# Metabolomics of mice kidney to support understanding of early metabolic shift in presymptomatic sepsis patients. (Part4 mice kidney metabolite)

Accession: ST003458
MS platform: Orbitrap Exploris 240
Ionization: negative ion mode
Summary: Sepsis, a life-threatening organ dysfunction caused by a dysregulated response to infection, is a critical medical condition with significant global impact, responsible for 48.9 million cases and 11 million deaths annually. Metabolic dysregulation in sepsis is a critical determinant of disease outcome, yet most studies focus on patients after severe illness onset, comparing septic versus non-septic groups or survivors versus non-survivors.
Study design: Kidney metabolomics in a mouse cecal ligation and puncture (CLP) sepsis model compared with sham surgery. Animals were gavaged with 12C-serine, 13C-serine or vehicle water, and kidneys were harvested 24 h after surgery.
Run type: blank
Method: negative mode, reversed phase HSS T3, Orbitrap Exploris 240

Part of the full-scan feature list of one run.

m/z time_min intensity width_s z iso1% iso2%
472.073 9.63 2.7e4 3 - - -
265.148 9.64 3.8e4 34 - - -
778.710 9.64 3.7e4 3 - - -
155.866 9.64 3.7e4 16 - - -
325.906 9.64 3.3e4 20 - - -
184.909 9.64 3.0e4 5 - - -
321.872 9.65 2.6e4 7 - - -
200.851 9.66 3.8e4 12 - - -
310.842 9.66 3.8e4 25 - - -
573.788 9.66 3.5e4 26 - - -
624.753 9.67 3.6e4 12 - - -
417.849 9.67 3.5e4 4 - - -
311.843 9.67 3.1e4 17 - - -
190.923 9.67 3.0e4 30 - - -
591.761 9.67 3.0e4 11 - - -
191.946 9.67 3.0e4 14 - - -
230.905 9.68 2.9e4 11 - - -
557.871 9.68 2.9e4 11 - - -
462.878 9.69 7.5e4 37 - - -
644.850 9.69 4.2e4 28 - - -
130.984 9.69 3.9e4 24 - - -
146.927 9.69 2.7e4 20 - - -
173.876 9.69 2.6e4 7 - - -
464.881 9.69 2.5e4 8 - - -
292.883 9.70 3.7e4 26 - - -
136.863 9.70 3.7e4 14 - - -
305.860 9.70 2.9e4 6 - - -
297.925 9.70 2.9e4 7 - - -
384.874 9.70 2.6e4 4 - - -
330.899 9.71 4.4e4 84 - - -
486.787 9.71 4.4e4 84 - - -
790.694 9.71 3.9e4 11 - - -
445.832 9.71 3.1e4 13 - - -
288.936 9.72 4.2e4 43 - - -
228.897 9.72 3.2e4 7 - - -
293.178 9.72 2.9e4 8 - - -
161.894 9.73 4.6e4 41 - - -
266.896 9.73 3.5e4 4 - - -
160.893 9.73 3.2e4 5 - - -
92.920 9.73 2.9e4 5 - - -
624.804 9.73 2.5e4 5 - - -
216.870 9.75 3.0e4 8 - - -
500.784 9.76 5.9e4 13 - - -
257.920 9.76 4.4e4 14 - - -
321.872 9.76 2.5e4 5 - - -
218.860 9.76 2.4e4 5 - - -
221.842 9.76 2.3e4 4 - - -
583.810 9.77 6.0e4 6 - - -
263.866 9.77 5.7e4 42 - - -
657.716 9.77 5.7e4 7 - - -
418.846 9.77 5.5e4 68 - - -
262.858 9.77 5.5e4 13 - - -
660.710 9.77 5.4e4 41 - - -
121.923 9.77 4.8e4 45 - - -
322.888 9.77 4.4e4 22 - - -
530.805 9.77 4.1e4 7 - - -
369.877 9.77 3.8e4 27 - - -
673.705 9.77 3.6e4 14 - - -
336.879 9.77 3.5e4 8 - - -
432.181 9.77 3.3e4 5 - - -
83.952 9.77 2.9e4 20 - - -
396.877 9.77 2.8e4 24 - - -
305.870 9.78 4.0e4 22 - - -
242.839 9.78 3.4e4 11 - - -
157.968 9.78 3.3e4 19 - - -
243.809 9.78 3.2e4 5 - - -
488.778 9.78 2.6e4 16 - - -
231.871 9.79 2.9e4 7 - - -
303.811 9.79 2.5e4 4 - - -
654.720 9.80 4.2e4 7 - - -
202.867 9.80 3.8e4 28 - - -
402.163 9.80 3.3e4 22 - - -
417.849 9.80 3.2e4 5 - - -
136.905 9.81 3.2e4 33 - - -
525.772 9.81 3.0e4 14 - - -
494.816 9.81 2.9e4 15 - - -
265.148 9.82 3.6e4 9 - - -
117.913 9.82 3.3e4 17 - - -
212.882 9.82 2.9e4 6 - - -
251.852 9.83 4.0e4 76 - - -
793.691 9.83 3.4e4 23 - - -
187.861 9.83 3.2e4 7 - - -
220.896 9.83 3.0e4 11 - - -
251.938 9.83 3.0e4 22 - - -
218.860 9.85 2.4e4 4 - - -
624.756 9.85 2.3e4 5 - - -
294.880 9.86 3.4e4 4 - - -
164.836 9.86 3.2e4 4 - - -
195.874 9.86 3.0e4 15 - - -
588.898 9.86 2.8e4 26 - - -
159.869 9.87 4.8e4 28 - - -
102.957 9.87 3.5e4 22 - - -
478.777 9.87 3.1e4 7 - - -
146.884 9.87 3.1e4 3 - - -
222.901 9.88 5.3e4 9 - - -
334.907 9.88 4.7e4 13 - - -
610.809 9.88 3.4e4 20 - - -
657.749 9.88 3.0e4 15 - - -
210.884 9.89 3.1e4 6 - - -
206.855 9.89 2.3e4 3 - - -
